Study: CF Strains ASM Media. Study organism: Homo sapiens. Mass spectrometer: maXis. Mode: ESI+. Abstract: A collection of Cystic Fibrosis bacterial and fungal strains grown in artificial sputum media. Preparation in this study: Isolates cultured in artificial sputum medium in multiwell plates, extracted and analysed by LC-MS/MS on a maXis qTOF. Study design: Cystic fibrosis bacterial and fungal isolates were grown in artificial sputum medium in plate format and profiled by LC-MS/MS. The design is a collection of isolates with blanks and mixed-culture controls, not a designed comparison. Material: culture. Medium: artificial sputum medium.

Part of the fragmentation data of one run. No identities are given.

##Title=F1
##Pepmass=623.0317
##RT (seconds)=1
(623.0300 100.00)
(559.0187 10.97)
(558.0161 29.62)
(541.0048 9.56)
(540.0073 78.02)
(494.0050 9.40)
(490.5367 10.97)
(477.9916 33.38)
(455.9814 16.76)
(436.9557 10.03)
(433.9359 11.60)
(416.9520 10.97)
(415.9744 23.03)
(393.9640 18.80)
(392.0181 10.19)
(354.9352 11.91)
(333.9511 19.75)
(330.9088 10.03)
(317.9872 9.88)
(289.9403 8.31)
(287.9599 13.16)
(127.9914 12.22)

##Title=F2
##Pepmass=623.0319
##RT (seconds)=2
(623.0310 91.92)
(602.0129 32.71)
(558.0158 63.14)
(541.0059 19.95)
(540.0079 100.00)
(477.9971 32.30)
(476.9961 16.66)
(475.9969 25.09)
(455.9847 24.27)
(433.9786 14.81)
(415.9687 15.63)
(413.9767 26.53)
(411.9797 18.10)
(393.9728 46.89)
(371.9697 16.87)
(352.0151 16.05)
(331.9547 33.53)
(311.9463 18.93)
(310.0159 17.69)
(289.9388 31.47)
(269.9424 15.02)
(248.9727 20.98)

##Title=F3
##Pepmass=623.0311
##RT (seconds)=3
(623.0325 70.22)
(559.0259 38.10)
(558.1360 17.62)
(558.0159 41.91)
(540.0052 100.00)
(477.9860 75.25)
(475.9983 36.19)
(457.9805 23.09)
(455.9794 37.85)
(427.6887 14.99)
(415.9666 28.57)
(393.9698 30.95)
(352.9591 22.85)
(352.0288 16.43)
(332.9582 16.18)
(331.9526 34.28)
(328.9586 18.57)
(289.9362 23.09)
(287.9460 25.23)
(285.9492 15.71)
(248.9192 20.46)
(207.8157 15.71)

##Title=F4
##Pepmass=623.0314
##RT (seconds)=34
(623.0308 87.29)
(558.0168 41.03)
(541.0155 19.95)
(540.0038 100.00)
(519.9916 11.11)
(477.9853 36.95)
(475.9900 51.01)
(455.9845 36.73)
(415.9699 18.82)
(413.9744 26.53)
(382.0652 14.28)
(373.9546 12.24)
(361.9160 15.19)
(347.1548 17.46)
(331.9538 23.57)
(290.9256 14.73)
(287.9530 20.86)
(274.9328 24.72)
(269.9390 12.92)
(250.0246 14.73)
(225.9993 12.02)
(125.9932 15.87)

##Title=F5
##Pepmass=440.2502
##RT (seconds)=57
(326.1634 6.51)
(292.0829 6.43)
(245.1115 6.60)
(244.1316 16.46)
(234.0704 7.41)
(233.0683 100.00)
(230.1151 22.96)
(228.1028 8.06)
(227.1013 25.07)
(213.1284 6.92)
(213.0862 8.63)
(209.0930 8.06)
(197.1294 14.73)
(189.0860 7.33)
(169.1350 27.93)
(147.0760 27.20)
(137.0751 6.60)
(136.0620 9.61)
(132.0165 7.65)
(119.0823 6.19)
(112.0528 6.11)
(66.9404 5.78)

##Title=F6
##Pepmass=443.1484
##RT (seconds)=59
(251.0778 3.20)
(245.1337 3.81)
(244.1262 5.48)
(235.0841 4.76)
(234.0713 20.80)
(233.0687 100.00)
(230.1153 9.11)
(229.1199 3.05)
(227.1000 3.96)
(217.1158 2.72)
(213.0866 4.76)
(211.1390 2.72)
(197.1279 2.87)
(189.0881 4.79)
(181.0974 3.99)
(169.1346 10.71)
(168.0663 3.16)
(155.1032 3.74)
(147.0768 4.86)
(116.0713 4.76)
(97.0322 2.65)
(51.0463 2.72)

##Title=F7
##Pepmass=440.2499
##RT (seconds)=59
(319.1333 5.78)
(286.0741 6.41)
(244.1306 17.33)
(235.0889 7.05)
(234.0723 5.99)
(233.0681 100.00)
(230.1166 6.34)
(227.1001 9.86)
(215.0447 5.08)
(213.1243 12.19)
(213.0914 8.03)
(201.1251 6.76)
(197.1312 6.62)
(194.0754 6.70)
(183.1483 7.89)
(169.1337 27.12)
(147.0796 7.40)
(136.0776 5.36)
(136.0618 9.09)
(130.0552 5.71)
(120.0789 6.27)
(116.0731 6.27)

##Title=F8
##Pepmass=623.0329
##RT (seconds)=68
(623.0272 100.00)
(558.6953 14.06)
(558.0157 37.76)
(541.0156 13.05)
(540.1284 14.86)
(540.0060 99.62)
(499.1190 13.46)
(479.0172 12.65)
(477.9907 53.23)
(475.9977 35.16)
(457.9913 18.28)
(455.9945 20.08)
(434.9880 14.26)
(429.8829 13.46)
(415.9702 19.08)
(413.9776 29.12)
(393.9674 25.30)
(373.9655 13.05)
(311.9438 13.46)
(309.9459 20.08)
(247.9261 12.65)
(110.0791 14.86)

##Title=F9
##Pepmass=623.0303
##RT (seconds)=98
(623.0330 82.95)
(620.4062 15.28)
(602.0106 14.79)
(573.6607 14.53)
(558.0093 28.83)
(542.0290 14.53)
(541.0205 19.30)
(540.0571 15.04)
(540.0060 88.46)
(477.9879 100.00)
(475.9872 35.09)
(455.9868 77.72)
(415.9727 36.08)
(393.9720 47.35)
(388.8639 15.28)
(342.0221 15.79)
(333.9459 16.79)
(332.9356 15.04)
(289.9500 30.33)
(274.9235 14.79)
(254.9012 15.79)
(163.9677 15.79)

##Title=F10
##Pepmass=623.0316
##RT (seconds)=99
(623.0308 88.05)
(558.0265 22.96)
(548.1600 13.38)
(541.0075 25.95)
(540.0075 100.00)
(508.3636 15.37)
(488.4081 12.97)
(478.0454 17.17)
(477.9898 50.50)
(476.0207 19.77)
(475.9907 17.57)
(466.9044 13.38)
(455.9902 30.15)
(433.9814 18.17)
(415.9767 14.98)
(413.9759 19.56)
(396.3040 13.18)
(393.9664 16.57)
(291.9286 14.17)
(269.9391 13.38)
(247.9357 13.18)
(209.9419 15.77)

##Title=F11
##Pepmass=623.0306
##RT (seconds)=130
(623.0294 74.13)
(608.1086 13.86)
(560.0018 15.06)
(558.0153 56.63)
(541.0153 14.26)
(540.0053 100.00)
(477.9936 40.56)
(475.9936 33.96)
(455.9879 44.18)
(415.9810 21.29)
(413.9747 31.12)
(394.9630 16.47)
(393.9700 20.69)
(353.9585 13.25)
(351.9622 17.67)
(331.9594 22.30)
(291.9434 14.66)
(289.9971 15.27)
(252.9275 19.48)
(186.9744 15.06)
(129.9960 14.06)
(125.9908 21.49)

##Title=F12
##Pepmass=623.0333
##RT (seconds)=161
(623.0319 100.00)
(604.2336 17.07)
(558.0132 15.66)
(541.0211 17.53)
(540.0078 73.86)
(478.9915 16.36)
(478.0608 16.59)
(477.9860 48.86)
(476.0050 20.10)
(457.9937 19.87)
(455.9883 22.44)
(452.8334 14.72)
(417.9572 15.43)
(413.9799 24.08)
(374.6534 14.95)
(289.9455 18.70)
(264.9418 14.72)
(229.9482 14.49)
(149.9649 14.95)
(125.9888 15.66)
(101.0738 14.72)
(99.9936 16.82)

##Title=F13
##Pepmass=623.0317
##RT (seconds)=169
(623.0309 100.00)
(579.3214 13.17)
(558.0077 37.67)
(541.0113 14.61)
(540.0071 65.86)
(477.9872 32.93)
(475.9896 22.01)
(455.9866 28.81)
(413.9736 17.29)
(409.1929 14.41)
(405.2297 13.38)
(393.9712 13.79)
(382.1742 14.20)
(362.1658 13.17)
(336.9422 14.41)
(331.9541 17.49)
(329.9547 13.99)
(286.1445 30.25)
(232.0932 14.82)
(217.1230 15.64)
(155.0833 13.58)
(136.0693 14.41)

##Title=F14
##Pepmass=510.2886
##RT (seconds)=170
(329.1137 13.23)
(308.2054 14.49)
(302.1562 16.60)
(301.1575 15.76)
(300.1540 73.73)
(286.1611 18.48)
(235.1800 12.82)
(226.0788 15.76)
(224.0539 13.66)
(211.1387 13.44)
(204.1082 19.96)
(203.1021 100.00)
(186.1599 13.87)
(185.1577 13.44)
(183.1492 26.88)
(183.1104 13.66)
(169.0876 14.71)
(167.1237 13.66)
(129.1069 14.71)
(120.0821 20.80)
(113.1091 14.07)
(85.0845 14.28)

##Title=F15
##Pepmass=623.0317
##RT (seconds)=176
(623.0301 96.71)
(559.0152 20.05)
(558.0084 24.12)
(541.0115 33.86)
(540.0062 100.00)
(504.2485 24.66)
(478.9825 22.77)
(477.9870 18.16)
(475.9883 26.55)
(455.9821 31.70)
(412.1376 26.55)
(410.9319 17.61)
(395.9611 31.17)
(393.9757 28.72)
(392.2070 20.05)
(374.1532 19.25)
(313.0545 18.69)
(269.9313 28.98)
(248.9226 17.89)
(223.0258 17.89)
(156.0925 21.94)
(143.1147 17.89)

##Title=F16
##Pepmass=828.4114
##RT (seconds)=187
(828.4092 14.40)
(681.3522 7.20)
(665.4759 5.82)
(588.2708 7.76)
(587.2667 19.20)
(490.2075 13.02)
(489.2030 37.50)
(488.1982 100.00)
(472.1378 6.09)
(391.1882 6.19)
(343.1503 5.73)
(341.2191 10.06)
(341.1530 15.78)
(313.1510 6.37)
(312.1702 6.83)
(276.1176 12.46)
(243.1472 6.28)
(242.1510 17.91)
(213.1628 5.82)
(213.0834 5.73)
(211.0003 5.91)
(141.1382 5.91)

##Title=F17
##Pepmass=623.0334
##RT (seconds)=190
(623.0301 85.81)
(558.0200 35.97)
(540.0052 100.00)
(520.0065 25.96)
(477.9861 38.40)
(455.9858 35.29)
(444.1447 23.18)
(393.9657 24.21)
(371.9659 25.26)
(333.9442 30.79)
(329.9560 23.53)
(309.0999 27.33)
(274.1412 25.96)
(268.0536 24.91)
(245.1050 22.14)
(244.9743 29.06)
(229.1050 22.14)
(224.9746 24.56)
(212.0991 22.49)
(175.1142 22.49)
(156.0727 25.26)
(136.0771 40.83)

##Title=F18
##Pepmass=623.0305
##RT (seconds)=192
(623.0286 74.54)
(558.0189 23.40)
(557.2924 16.71)
(541.0092 16.20)
(540.0046 100.00)
(489.2789 16.71)
(477.9848 36.52)
(455.9858 38.58)
(438.0081 20.06)
(399.1230 16.20)
(393.9709 26.48)
(345.1731 24.67)
(331.9554 19.03)
(329.9620 19.53)
(301.1625 22.11)
(290.9227 16.71)
(270.0052 19.29)
(249.8804 18.26)
(248.9794 18.00)
(213.0880 16.20)
(169.1293 16.71)
(143.0838 16.97)

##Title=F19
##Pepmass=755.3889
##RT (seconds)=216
(755.3833 22.73)
(571.7008 13.21)
(482.2333 18.40)
(440.2470 100.00)
(432.9632 14.93)
(423.2209 23.80)
(422.3166 17.53)
(397.1512 15.37)
(352.0461 14.50)
(343.1987 20.13)
(342.1802 14.07)
(328.8219 13.64)
(316.1560 18.18)
(298.2027 13.21)
(292.1374 16.24)
(260.9251 14.72)
(258.1551 13.21)
(254.1369 15.15)
(235.1467 15.80)
(229.1559 68.41)
(212.1042 51.95)
(184.1093 33.54)

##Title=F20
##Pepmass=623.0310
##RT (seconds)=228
(623.0339 100.00)
(558.0103 35.18)
(541.0059 31.26)
(540.0007 55.11)
(494.0099 20.14)
(477.9878 35.18)
(458.0000 15.28)
(455.9726 15.75)
(415.9721 19.22)
(405.2091 32.19)
(393.9683 22.46)
(388.1821 23.85)
(351.9582 18.75)
(320.1178 61.33)
(270.0025 16.21)
(265.1112 19.90)
(263.1021 41.45)
(258.1455 21.53)
(248.9822 16.68)
(229.1589 16.68)
(154.0527 15.28)
(120.0815 25.24)

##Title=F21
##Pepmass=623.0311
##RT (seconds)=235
(623.0309 100.00)
(620.7655 12.50)
(558.0167 13.31)
(552.2023 13.31)
(540.0061 69.67)
(477.9865 30.53)
(475.9965 20.29)
(455.9870 23.36)
(454.7371 14.13)
(415.9714 15.17)
(411.9882 17.42)
(400.1159 14.35)
(395.9598 14.13)
(393.9640 15.99)
(351.9454 13.72)
(313.2267 13.72)
(290.0008 22.34)
(245.0893 14.96)
(226.1596 14.76)
(204.9687 12.29)
(140.0703 13.12)
(129.1025 12.29)

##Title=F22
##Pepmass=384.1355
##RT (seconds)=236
(369.0734 16.53)
(366.1192 60.55)
(350.0923 14.67)
(326.1130 16.32)
(322.1051 13.43)
(247.0912 12.60)
(239.0369 14.26)
(227.0783 12.60)
(224.0926 25.61)
(223.0869 100.00)
(212.0844 13.84)
(211.1244 12.81)
(211.0869 80.57)
(202.1044 13.84)
(195.0957 14.47)
(190.2231 12.40)
(152.9223 12.19)
(151.1502 12.19)
(140.0679 13.01)
(123.0431 14.47)
(120.0844 13.84)
(93.0749 14.26)

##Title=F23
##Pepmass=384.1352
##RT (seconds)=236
(369.0748 16.89)
(366.1227 52.73)
(351.1368 12.93)
(326.1350 11.21)
(291.0310 11.72)
(225.0936 11.04)
(224.0919 27.08)
(224.0572 11.04)
(223.0867 100.00)
(212.0899 18.97)
(211.0876 88.96)
(186.1981 11.21)
(183.0915 14.48)
(180.0704 12.59)
(176.7885 14.48)
(175.0589 10.69)
(174.0513 11.38)
(132.0600 11.04)
(128.0094 11.04)
(122.0529 10.86)
(114.9262 13.96)
(93.0750 11.21)

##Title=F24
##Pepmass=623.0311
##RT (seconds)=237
(623.0334 100.00)
(567.1948 17.63)
(566.2388 13.55)
(558.0171 19.57)
(541.0121 19.57)
(540.0079 52.02)
(477.9904 22.79)
(455.9855 22.35)
(454.8830 13.33)
(415.9724 17.20)
(373.9688 17.20)
(353.9541 14.41)
(332.9442 17.41)
(329.9694 13.33)
(308.1360 13.55)
(295.9005 16.78)
(263.1101 12.90)
(205.0001 15.26)
(182.9695 13.97)
(167.0699 13.76)
(159.0795 13.33)
(129.1085 17.20)

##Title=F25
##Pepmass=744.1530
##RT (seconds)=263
(559.2828 11.39)
(523.0689 19.93)
(522.1085 16.37)
(521.0729 41.46)
(504.1331 24.91)
(503.1181 10.68)
(486.1173 10.32)
(365.0426 10.32)
(356.1157 10.50)
(336.0633 13.70)
(334.0275 17.08)
(318.0133 15.12)
(317.0236 19.75)
(316.0934 11.57)
(316.0147 100.00)
(300.0040 10.14)
(299.0081 11.03)
(298.0059 29.71)
(288.9590 10.32)
(238.0452 11.03)
(235.0704 14.59)
(210.1290 10.14)

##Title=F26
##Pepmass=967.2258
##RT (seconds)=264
(541.0944 7.34)
(525.0932 7.12)
(525.0679 11.28)
(524.0818 16.81)
(523.0760 55.18)
(522.0833 27.32)
(521.0806 100.00)
(503.1176 6.81)
(486.1197 5.45)
(485.0901 9.92)
(334.0276 16.74)
(319.0111 6.51)
(318.0137 17.87)
(317.1917 7.19)
(317.0231 7.79)
(316.0162 38.53)
(302.9585 5.60)
(299.0098 8.17)
(298.0055 16.65)
(247.0687 5.15)
(246.0690 10.52)
(224.0829 9.23)

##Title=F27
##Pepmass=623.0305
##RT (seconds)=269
(623.0296 92.00)
(558.0123 46.66)
(541.0021 31.98)
(540.0018 100.00)
(534.7312 31.10)
(505.1941 35.55)
(477.9855 50.20)
(476.0002 42.66)
(457.9820 30.21)
(455.9874 39.55)
(444.9901 31.55)
(415.9753 35.98)
(413.9891 33.78)
(413.9641 46.66)
(411.9712 40.44)
(393.9710 32.44)
(343.1951 29.33)
(337.1568 29.78)
(330.9333 31.55)
(245.8705 33.78)
(228.9840 29.33)
(174.0526 30.67)

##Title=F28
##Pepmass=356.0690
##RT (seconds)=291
(299.0387 14.64)
(277.0439 15.08)
(273.0824 15.30)
(273.0556 20.40)
(272.9609 14.86)
(262.0440 24.39)
(255.0468 21.29)
(253.0475 12.63)
(244.0455 13.31)
(237.0304 32.81)
(226.0745 13.53)
(225.0939 12.63)
(225.0629 25.05)
(224.8911 15.30)
(212.0846 13.09)
(211.0899 13.75)
(207.0553 100.00)
(197.0680 13.31)
(189.0654 13.75)
(181.0812 14.20)
(179.0673 12.63)
(158.0857 14.20)

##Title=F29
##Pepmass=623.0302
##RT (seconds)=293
(623.0313 51.84)
(558.0219 16.92)
(540.0077 100.00)
(494.0169 16.66)
(477.9894 29.35)
(476.0072 16.13)
(457.9818 24.32)
(455.9763 24.07)
(454.9214 19.31)
(416.9664 16.66)
(415.9794 25.39)
(398.9382 17.19)
(366.2709 17.98)
(329.9948 15.34)
(308.9952 16.66)
(273.0365 15.34)
(247.0552 17.98)
(243.9674 14.81)
(237.0682 15.61)
(147.0750 23.54)
(125.9644 17.19)
(118.0003 15.34)

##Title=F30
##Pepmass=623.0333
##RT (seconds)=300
(623.0345 100.00)
(540.9977 22.09)
(540.0007 45.83)
(477.9898 48.79)
(475.9928 38.00)
(455.9840 25.06)
(415.9714 16.98)
(413.9904 15.90)
(370.0317 16.71)
(361.9091 16.16)
(354.9282 18.60)
(349.2363 19.40)
(331.9751 19.67)
(314.1215 18.32)
(298.8522 18.32)
(292.9258 27.22)
(264.1367 16.44)
(246.9193 18.32)
(216.1248 15.63)
(191.0496 16.98)
(184.9662 16.71)
(172.9927 16.16)

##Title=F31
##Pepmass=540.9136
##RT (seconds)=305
(540.9143 48.93)
(538.9173 12.96)
(446.9248 7.46)
(444.9249 10.55)
(382.0325 18.86)
(381.0914 6.68)
(381.0306 89.79)
(380.0336 35.79)
(379.0319 100.00)
(355.9488 12.62)
(354.9473 88.67)
(353.9533 14.48)
(352.9476 65.77)
(274.0268 7.52)
(211.0704 8.64)
(210.0660 39.16)
(202.9542 17.57)
(200.9542 25.20)
(182.0729 11.61)
(181.0681 6.06)
(154.0039 10.44)
(153.0005 32.50)

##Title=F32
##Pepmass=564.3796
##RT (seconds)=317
(564.3754 100.00)
(519.9747 20.56)
(514.1934 19.15)
(506.3399 20.56)
(486.0301 28.04)
(451.7554 21.03)
(447.8388 22.90)
(443.1104 28.97)
(415.1092 21.96)
(379.1570 24.30)
(376.9539 21.03)
(370.9037 22.43)
(352.2478 21.03)
(349.0095 28.97)
(333.1401 23.84)
(301.1795 18.69)
(284.6939 22.90)
(253.1019 25.23)
(197.1028 19.15)
(146.0281 23.37)
(140.9587 20.56)
(130.0665 20.56)

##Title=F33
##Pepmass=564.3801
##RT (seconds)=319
(564.3779 100.00)
(562.6113 20.74)
(523.0474 25.34)
(486.1523 23.04)
(469.1919 21.20)
(417.1728 23.04)
(396.0979 29.03)
(381.1760 27.65)
(377.1234 23.97)
(361.0191 19.36)
(360.8654 21.20)
(360.2388 21.20)
(338.1148 23.04)
(337.2376 23.97)
(327.0076 19.81)
(298.2094 24.89)
(289.0300 21.20)
(261.0984 36.88)
(256.9013 29.94)
(246.1765 24.89)
(215.0211 22.12)
(147.1157 30.89)

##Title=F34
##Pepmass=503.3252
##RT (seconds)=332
(469.0324 10.90)
(410.2386 9.21)
(410.1581 11.28)
(381.0244 10.15)
(373.1154 11.47)
(369.1786 10.90)
(341.8748 10.53)
(337.2193 11.28)
(323.9377 9.40)
(314.1630 11.47)
(292.7694 10.34)
(279.1198 9.96)
(268.9652 10.53)
(261.1644 24.06)
(260.1662 86.47)
(259.1651 13.54)
(245.1766 23.30)
(244.1698 100.00)
(225.2486 9.21)
(202.1042 10.34)
(165.0665 9.77)
(124.0838 13.54)

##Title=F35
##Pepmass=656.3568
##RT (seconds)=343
(654.4455 4.89)
(650.4191 7.00)
(587.7584 6.00)
(538.0612 5.22)
(469.2052 6.45)
(410.1644 9.33)
(409.1616 22.00)
(343.1371 5.67)
(271.1894 39.45)
(270.9709 5.44)
(270.2181 11.33)
(270.1862 100.00)
(269.7322 4.78)
(268.1609 6.00)
(267.9201 4.78)
(265.1518 5.22)
(259.0342 5.67)
(235.1376 4.78)
(225.1147 4.89)
(172.9899 6.77)
(143.1169 6.89)
(116.0777 5.00)

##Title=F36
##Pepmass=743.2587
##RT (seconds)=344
(710.2067 6.85)
(675.3687 6.98)
(605.5491 6.22)
(504.1016 9.01)
(459.9978 8.37)
(449.0316 7.23)
(444.9621 6.22)
(431.0424 8.50)
(415.2025 6.98)
(410.1714 26.27)
(409.2282 11.42)
(409.1613 100.00)
(408.1565 7.10)
(398.8410 6.47)
(392.8768 6.22)
(358.0883 5.96)
(336.1220 7.62)
(289.0980 8.00)
(267.1172 5.96)
(195.0098 5.96)
(128.8927 5.71)
(76.1116 9.27)

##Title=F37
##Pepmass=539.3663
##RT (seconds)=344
(509.0948 8.98)
(479.3092 10.41)
(419.1205 9.16)
(410.1540 10.95)
(408.9319 9.88)
(398.1069 8.98)
(380.2146 7.54)
(373.0815 8.62)
(358.8259 9.34)
(353.2635 8.08)
(336.0710 7.90)
(325.0125 9.16)
(272.1668 7.36)
(271.1912 40.41)
(270.1848 100.00)
(263.0103 11.49)
(242.2101 8.80)
(202.0990 8.98)
(175.0011 8.08)
(172.0709 10.41)
(150.9696 11.13)
(96.9226 12.39)

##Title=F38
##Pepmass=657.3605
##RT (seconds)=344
(654.2832 8.00)
(564.9627 8.29)
(532.0289 6.79)
(531.1077 8.75)
(455.7231 6.94)
(427.1389 7.09)
(410.1648 6.79)
(409.1643 12.98)
(357.0831 8.45)
(307.9792 8.90)
(276.0172 10.41)
(273.1975 6.94)
(271.1963 7.69)
(270.2354 11.01)
(270.1853 100.00)
(268.1936 7.84)
(198.0921 11.16)
(167.0700 9.20)
(162.0543 7.54)
(126.0670 8.14)
(124.0508 9.66)
(105.0655 9.80)

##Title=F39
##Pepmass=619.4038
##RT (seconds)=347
(619.4033 57.71)
(558.1266 24.78)
(540.0012 100.00)
(478.0470 26.49)
(477.9935 56.84)
(475.9934 61.13)
(473.9962 23.93)
(415.9615 60.69)
(413.9733 39.31)
(393.9722 23.93)
(360.0312 34.62)
(353.9580 24.35)
(351.9606 25.63)
(331.9512 26.07)
(269.9262 32.06)
(228.9722 23.93)
(205.0140 34.62)
(187.9897 25.22)
(142.9313 25.63)
(135.0739 24.78)
(118.0800 28.20)
(110.0686 30.76)

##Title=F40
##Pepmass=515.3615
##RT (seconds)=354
(433.1907 12.77)
(432.2851 11.40)
(409.1446 11.79)
(374.1916 10.80)
(371.0796 11.00)
(356.2321 11.40)
(344.0950 10.61)
(337.3035 11.20)
(321.1533 10.80)
(274.9809 10.22)
(264.2688 9.23)
(260.1634 29.08)
(260.0846 9.63)
(259.1886 51.66)
(258.1852 100.00)
(256.1702 28.30)
(252.0340 12.18)
(205.0939 11.99)
(198.0639 10.22)
(169.8045 10.80)
(123.1225 13.35)
(80.9482 12.18)

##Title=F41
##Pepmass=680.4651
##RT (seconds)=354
(680.4631 100.00)
(600.9201 26.70)
(564.1686 34.55)
(496.0863 25.12)
(493.3406 28.80)
(492.1228 23.55)
(485.1800 34.55)
(468.2582 32.46)
(421.2593 23.04)
(409.1687 23.04)
(355.1187 27.21)
(306.8914 25.12)
(293.1848 40.29)
(278.8213 24.08)
(250.9118 25.12)
(241.0604 30.36)
(226.0461 24.61)
(218.9067 27.74)
(212.0960 26.18)
(185.1198 53.92)
(148.0237 26.18)
(133.0670 26.18)

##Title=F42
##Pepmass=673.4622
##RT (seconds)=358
(655.4631 11.79)
(552.4783 11.55)
(453.2269 12.98)
(400.9556 12.26)
(394.1504 12.26)
(361.2035 12.50)
(360.2192 27.37)
(359.2171 100.00)
(353.1923 12.26)
(343.2034 11.79)
(342.2149 27.59)
(341.2056 45.51)
(305.8373 15.10)
(299.1098 13.68)
(298.1994 14.39)
(294.1251 13.68)
(281.2631 16.27)
(191.1071 15.80)
(169.0982 14.62)
(151.0088 15.56)
(131.0705 16.27)
(117.0951 17.21)

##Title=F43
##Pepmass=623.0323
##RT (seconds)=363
(623.0328 79.86)
(588.4193 16.62)
(558.0250 69.15)
(557.1327 20.77)
(541.0031 34.73)
(540.0078 100.00)
(504.4008 17.51)
(477.9914 18.11)
(475.9993 29.68)
(415.9847 35.93)
(413.9749 16.62)
(393.9672 23.15)
(393.6693 16.92)
(358.8147 16.92)
(351.9588 28.20)
(297.2872 17.51)
(288.9460 22.26)
(247.1478 19.59)
(232.9240 18.99)
(187.9764 18.11)
(129.1252 26.12)
(81.0717 16.32)

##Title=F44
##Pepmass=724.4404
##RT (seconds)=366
(707.0687 3.20)
(567.0625 2.93)
(454.1743 3.09)
(453.1644 3.03)
(450.3202 3.15)
(439.1985 5.63)
(438.1972 31.01)
(437.1940 100.00)
(435.2249 2.87)
(434.9886 3.92)
(422.2313 2.93)
(415.2188 4.25)
(338.0198 3.37)
(329.0891 2.98)
(318.1824 3.03)
(312.3127 9.22)
(311.3080 11.54)
(310.2999 3.70)
(306.9265 3.31)
(297.2083 3.59)
(294.2775 3.31)
(244.0885 2.93)

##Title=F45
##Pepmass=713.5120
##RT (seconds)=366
(659.0103 3.54)
(453.1763 3.16)
(437.1894 9.05)
(301.3107 6.00)
(300.3073 27.76)
(299.3067 100.00)
(298.2722 3.49)
(297.2888 7.42)
(282.9994 3.82)
(282.3232 6.27)
(282.2797 32.89)
(281.2694 3.38)
(280.2664 5.83)
(262.2565 3.44)
(250.1789 3.60)
(243.2507 3.38)
(220.2147 3.76)
(166.0900 3.92)
(133.0625 3.33)
(117.0951 3.05)
(115.0768 3.11)
(96.0537 3.16)

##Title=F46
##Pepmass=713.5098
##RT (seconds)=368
(695.1154 3.52)
(656.6800 3.52)
(438.1950 7.97)
(437.1963 8.94)
(302.2879 3.96)
(301.3058 5.74)
(300.3080 25.29)
(299.3051 100.00)
(299.2179 3.68)
(298.2972 4.39)
(298.1446 3.58)
(297.2921 7.10)
(297.0198 3.74)
(296.1984 8.23)
(295.2000 3.47)
(283.2827 3.63)
(282.2790 24.98)
(281.2653 5.63)
(138.9247 3.63)
(123.1160 3.63)
(116.1548 3.47)
(116.1077 4.44)

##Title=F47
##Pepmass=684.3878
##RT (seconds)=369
(548.9702 3.99)
(470.1530 4.25)
(456.3978 3.99)
(438.1886 6.38)
(437.2011 5.78)
(353.1885 3.79)
(282.1171 3.79)
(274.1510 3.79)
(273.2039 3.72)
(272.2004 6.78)
(271.1890 26.07)
(270.1853 100.00)
(269.1720 8.98)
(268.1719 10.44)
(267.8615 3.72)
(254.2575 4.06)
(225.1177 4.06)
(195.0347 3.72)
(173.1311 4.46)
(172.0708 4.06)
(120.0801 3.66)
(119.0851 7.58)

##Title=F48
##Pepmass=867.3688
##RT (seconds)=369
(839.1968 10.89)
(726.0217 11.11)
(679.2639 11.11)
(631.0326 12.42)
(607.5657 10.68)
(518.0726 11.11)
(492.2376 16.77)
(471.7362 12.20)
(457.2050 12.42)
(456.1761 18.96)
(455.1653 30.49)
(454.2547 10.89)
(454.1713 59.03)
(453.2862 13.51)
(453.1669 100.00)
(449.0848 15.25)
(441.1459 16.77)
(438.1907 19.18)
(420.3746 13.94)
(311.1898 11.77)
(242.8942 10.46)
(217.1340 11.98)

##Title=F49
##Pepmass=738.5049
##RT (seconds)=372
(738.5099 100.00)
(702.5299 16.91)
(666.0144 16.18)
(659.1426 17.65)
(621.0256 23.91)
(620.1987 18.38)
(552.0344 16.54)
(537.3006 18.38)
(521.0405 20.59)
(440.2070 16.91)
(438.1979 50.00)
(437.1945 68.74)
(324.3125 31.99)
(324.2530 19.12)
(323.3105 35.67)
(302.9933 16.18)
(295.1590 17.28)
(231.8360 17.65)
(218.9803 16.91)
(211.0292 21.32)
(164.0100 20.96)
(155.0388 16.91)

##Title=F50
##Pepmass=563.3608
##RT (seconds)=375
(414.7159 10.06)
(344.1353 10.83)
(341.1145 11.22)
(324.8901 10.64)
(311.2595 10.25)
(310.1812 11.02)
(296.2593 11.99)
(295.1835 18.18)
(294.1817 100.00)
(293.2186 10.25)
(293.1693 16.25)
(292.1667 95.17)
(284.1952 11.02)
(273.1642 14.12)
(272.1910 10.83)
(270.1826 17.80)
(252.8013 11.02)
(243.0116 9.67)
(206.1370 10.44)
(166.9850 10.83)
(126.8828 11.80)
(86.0572 12.96)

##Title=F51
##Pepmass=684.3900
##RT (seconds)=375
(681.4459 9.80)
(602.9973 9.48)
(587.1603 8.98)
(553.0477 6.86)
(506.3303 10.95)
(492.8679 8.66)
(460.9355 8.01)
(437.1921 17.32)
(416.3205 11.27)
(413.2558 6.86)
(360.1369 6.70)
(273.2043 28.44)
(272.2480 6.70)
(272.2013 80.22)
(271.2456 11.44)
(271.1847 7.51)
(270.1839 100.00)
(262.1305 9.80)
(229.9358 9.48)
(174.0554 7.84)
(131.0043 7.35)
(119.0887 7.03)

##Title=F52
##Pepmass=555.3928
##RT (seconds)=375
(497.2422 2.78)
(437.1858 3.04)
(303.8621 2.63)
(292.1610 3.20)
(286.1804 7.07)
(285.2034 26.61)
(284.2001 100.00)
(274.2079 3.66)
(273.2070 10.36)
(272.2024 34.55)
(271.1868 7.94)
(270.2411 2.84)
(270.1848 26.98)
(270.1238 3.09)
(261.9181 2.84)
(245.9363 2.89)
(233.1906 2.78)
(233.1299 2.84)
(172.0748 2.78)
(160.0812 2.73)
(129.1250 2.84)
(89.0611 3.40)

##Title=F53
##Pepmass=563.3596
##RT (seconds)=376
(506.9436 7.74)
(470.7219 7.43)
(413.1268 6.83)
(381.0752 7.14)
(334.8437 7.43)
(328.2098 8.20)
(318.3062 8.95)
(312.1893 7.14)
(307.1840 8.50)
(295.1898 28.08)
(294.1826 100.00)
(294.0363 7.89)
(293.1732 16.54)
(292.1677 47.49)
(292.0525 7.59)
(288.2027 7.43)
(276.8333 6.52)
(273.2035 6.98)
(254.0482 6.98)
(235.0735 9.56)
(186.0760 8.65)
(166.1026 7.74)

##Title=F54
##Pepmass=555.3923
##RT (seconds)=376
(357.0655 3.58)
(335.2112 3.98)
(294.1727 3.64)
(288.1962 10.53)
(286.2129 6.27)
(285.2046 20.18)
(284.8044 5.13)
(284.2010 100.00)
(283.1463 4.72)
(282.1896 3.71)
(279.1798 3.58)
(274.2068 5.13)
(273.2079 8.97)
(272.2008 37.99)
(270.2710 4.52)
(270.1850 33.40)
(269.7680 3.98)
(185.8998 5.26)
(162.0845 3.58)
(160.0863 4.25)
(150.9255 4.12)
(96.0906 4.86)

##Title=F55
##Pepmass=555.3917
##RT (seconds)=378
(540.1656 12.45)
(474.1310 10.58)
(397.1394 10.17)
(389.9506 12.24)
(337.8368 10.79)
(304.1396 11.00)
(288.1974 25.73)
(285.2095 17.85)
(284.2012 100.00)
(282.1838 10.79)
(272.1978 79.44)
(271.1900 20.34)
(270.1853 25.51)
(242.2873 14.32)
(240.2617 9.75)
(225.1802 14.32)
(194.9431 12.24)
(168.0142 11.62)
(160.0713 10.58)
(138.9434 12.45)
(131.0045 11.41)
(82.9473 10.17)

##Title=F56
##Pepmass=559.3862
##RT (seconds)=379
(557.1552 9.15)
(483.0020 8.67)
(405.1617 8.03)
(310.1665 8.99)
(294.1898 13.16)
(292.1601 13.81)
(289.2012 18.46)
(288.7126 11.40)
(288.2360 19.42)
(288.1984 44.46)
(284.1997 9.63)
(273.2268 8.35)
(273.2015 32.42)
(272.2003 100.00)
(270.1870 32.74)
(265.3007 12.68)
(243.1048 11.24)
(225.0490 8.99)
(171.9169 10.60)
(171.7867 8.03)
(159.0719 8.35)
(117.0950 8.35)

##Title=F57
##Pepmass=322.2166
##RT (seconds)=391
(322.2163 47.09)
(308.2912 10.32)
(224.1066 9.36)
(223.1002 9.36)
(214.1276 8.55)
(212.1089 10.00)
(199.0978 14.84)
(185.0793 8.71)
(184.0812 9.19)
(183.0697 15.97)
(173.0828 23.39)
(172.0775 89.84)
(172.0423 12.26)
(162.0619 9.19)
(160.0715 15.48)
(160.0388 8.71)
(159.0681 100.00)
(158.0647 14.36)
(146.0554 11.29)
(145.0546 11.77)
(93.0712 14.67)
(90.8902 9.36)

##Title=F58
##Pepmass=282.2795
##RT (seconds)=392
(282.2790 10.05)
(266.0981 10.95)
(264.2659 10.24)
(226.0898 11.49)
(211.0698 11.49)
(200.1173 10.95)
(199.0982 27.64)
(198.0943 42.55)
(186.1115 14.37)
(186.0865 17.42)
(185.0881 25.49)
(184.0762 100.00)
(175.0638 10.59)
(172.0749 40.21)
(170.0587 15.26)
(169.0828 16.52)
(168.0839 17.42)
(168.0659 13.46)
(159.0699 46.14)
(146.0618 13.28)
(144.8344 10.24)
(106.0704 10.59)

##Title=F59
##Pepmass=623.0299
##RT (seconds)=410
(623.0327 100.00)
(621.4095 22.64)
(620.3668 20.44)
(589.6245 20.12)
(558.0247 30.51)
(541.0852 21.38)
(541.0018 21.38)
(540.0061 72.01)
(477.9917 61.30)
(393.9825 28.31)
(351.9613 17.92)
(338.2643 18.87)
(327.3384 33.96)
(327.2629 20.12)
(310.3170 18.24)
(309.9389 17.92)
(287.9496 36.48)
(285.9225 19.50)
(231.9448 21.38)
(150.9987 19.18)
(123.9975 18.24)
(104.1099 26.42)

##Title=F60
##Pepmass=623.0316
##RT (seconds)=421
(623.0251 100.00)
(621.4140 29.02)
(621.3118 44.52)
(620.3144 55.04)
(558.0099 42.02)
(540.0020 94.52)
(483.9898 39.01)
(477.9885 56.54)
(457.9839 48.54)
(415.9679 36.01)
(377.2317 28.51)
(354.9501 47.04)
(353.9479 28.51)
(331.9691 44.52)
(329.3882 33.02)
(328.3499 32.01)
(327.3351 48.54)
(319.2167 31.52)
(292.0185 28.51)
(288.9524 30.50)
(133.0853 31.01)
(109.1032 30.50)
